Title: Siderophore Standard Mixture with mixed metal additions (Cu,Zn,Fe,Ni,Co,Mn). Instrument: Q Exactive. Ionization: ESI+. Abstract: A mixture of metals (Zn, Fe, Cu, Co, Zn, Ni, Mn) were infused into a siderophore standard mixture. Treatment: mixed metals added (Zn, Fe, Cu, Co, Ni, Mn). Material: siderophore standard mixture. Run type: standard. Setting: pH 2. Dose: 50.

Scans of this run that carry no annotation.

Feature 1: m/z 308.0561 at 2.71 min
122.0967 31
124.1122 5
158.9727 3
193.0294 4
195.0460 7
209.0244 3
228.8944 5
239.0350 85
241.0511 14
257.0457 33
266.8747 5
267.0298 6
275.0564 3
280.0616 2
284.8845 5
285.0404 100
303.0511 15
308.0566 8

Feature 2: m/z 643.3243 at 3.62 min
84.0812 3
104.1416 2
248.2570 2
273.9097 2
278.6895 2
315.1984 2
407.4772 2
425.1961 5
426.1843 4
443.2094 7
484.5856 2
490.2628 4
508.2696 12
525.2188 4
525.2976 8
543.3088 32
625.3110 4
643.3246 100

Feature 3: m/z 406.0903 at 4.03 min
139.9772 8
170.9973 8
189.0085 21
191.0248 7
206.0115 10
207.0193 24
244.0140 9
244.9980 12
258.0302 11
268.0156 11
286.0256 19
290.0203 13
300.0410 9
303.0266 7
304.0354 100
330.0511 9
378.0971 18
406.0907 77

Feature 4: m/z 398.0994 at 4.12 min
157.9900 33
184.0049 34
198.0203 30
199.0166 100
239.0098 28
241.0255 35
251.0464 47
253.0254 36
269.0557 47
282.0303 38
283.0272 34
293.0561 39
296.0680 73
301.0357 100
309.0426 32
313.0355 30
329.0756 30
338.0760 53

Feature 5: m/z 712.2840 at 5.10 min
86.0606 16
254.1070 6
315.2680 8
323.1276 5
340.1204 11
341.1405 17
368.1130 5
369.1361 31
426.1540 13
483.1765 6
494.1962 8
512.2070 25
522.1832 8
540.2004 51
653.6937 5
684.2881 14
689.2191 5
712.2826 100

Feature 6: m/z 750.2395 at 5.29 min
86.0607 14
204.0121 7
225.0218 7
264.0322 30
292.0280 19
293.0584 9
302.0466 21
304.0284 14
318.0535 7
321.0532 42
349.0500 46
366.0739 9
378.0757 18
379.0958 8
406.0689 26
407.0915 16
578.1547 11
750.2401 100

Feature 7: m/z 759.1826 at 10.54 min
137.0239 5
194.0817 6
300.2513 4
308.0431 4
315.3039 7
347.0574 10
348.0648 25
361.0973 8
365.0678 8
404.1140 30
405.1218 47
468.5153 4
540.1301 12
623.1677 65
673.0854 4
759.1830 100

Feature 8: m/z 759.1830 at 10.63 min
137.0234 8
250.0385 6
331.1478 6
347.0552 13
348.0626 34
361.0979 13
365.0678 9
392.2894 8
404.1144 31
405.1231 53
434.0352 7
478.9320 7
540.1293 11
623.1679 100
644.2336 7
664.6071 7
690.8548 7
759.1854 88

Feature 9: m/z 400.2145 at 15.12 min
103.9559 31
121.9663 100
144.9821 54
162.9691 29
162.9816 7
175.9769 4
176.9970 4
180.9920 3
191.0128 3
205.0284 12
219.0440 11
233.0597 9
247.0753 7
259.1481 14
261.0908 4
275.1066 3

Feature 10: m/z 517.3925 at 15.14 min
197.0116 9
198.9911 7
210.9901 2
213.0066 19
214.9859 44
225.0429 5
229.0016 100
230.9808 14
232.9966 12
239.0584 9
241.0380 8
247.0122 17
248.9915 6
255.0535 14
257.0327 20
275.0428 2
283.0853 2
517.3927 63

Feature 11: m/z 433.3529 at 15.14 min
137.0087 4
153.0035 26
155.0191 18
171.0141 100
172.9932 2
179.0556 16
197.0661 45
328.1811 5
391.3051 5
415.3409 3
433.3535 33

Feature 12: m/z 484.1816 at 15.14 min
103.9561 24
121.9665 100
144.9823 15
241.0649 17
251.0858 12
255.0808 15
264.0801 12
278.0959 12
278.9757 11
287.9754 23
288.9966 12
301.9907 14
303.0122 15
317.0268 28
331.0422 30
345.0579 28
359.0739 20
373.0897 30

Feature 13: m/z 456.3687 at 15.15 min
121.9664 5
137.0088 3
153.0035 28
155.0191 19
171.0141 100
172.9932 2
179.0557 15
197.0661 47
391.3057 4
415.3391 3
433.3531 29

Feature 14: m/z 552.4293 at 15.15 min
89.0605 3
197.0119 6
198.9907 4
213.0061 11
214.9861 24
225.0432 3
229.0018 56
230.9813 7
232.9961 8
239.0589 6
241.0387 4
247.0121 8
248.9909 4
255.0540 13
257.0330 13
275.0426 3
315.0900 2
517.3928 100

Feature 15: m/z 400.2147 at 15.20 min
103.9560 31
121.9664 100
144.9822 57
162.9691 29
162.9816 6
175.9771 4
176.9970 5
180.9927 3
191.0129 4
205.0284 13
219.0441 11
233.0596 9
247.0752 7
259.1481 13
261.0909 4
275.1061 3
317.1532 2
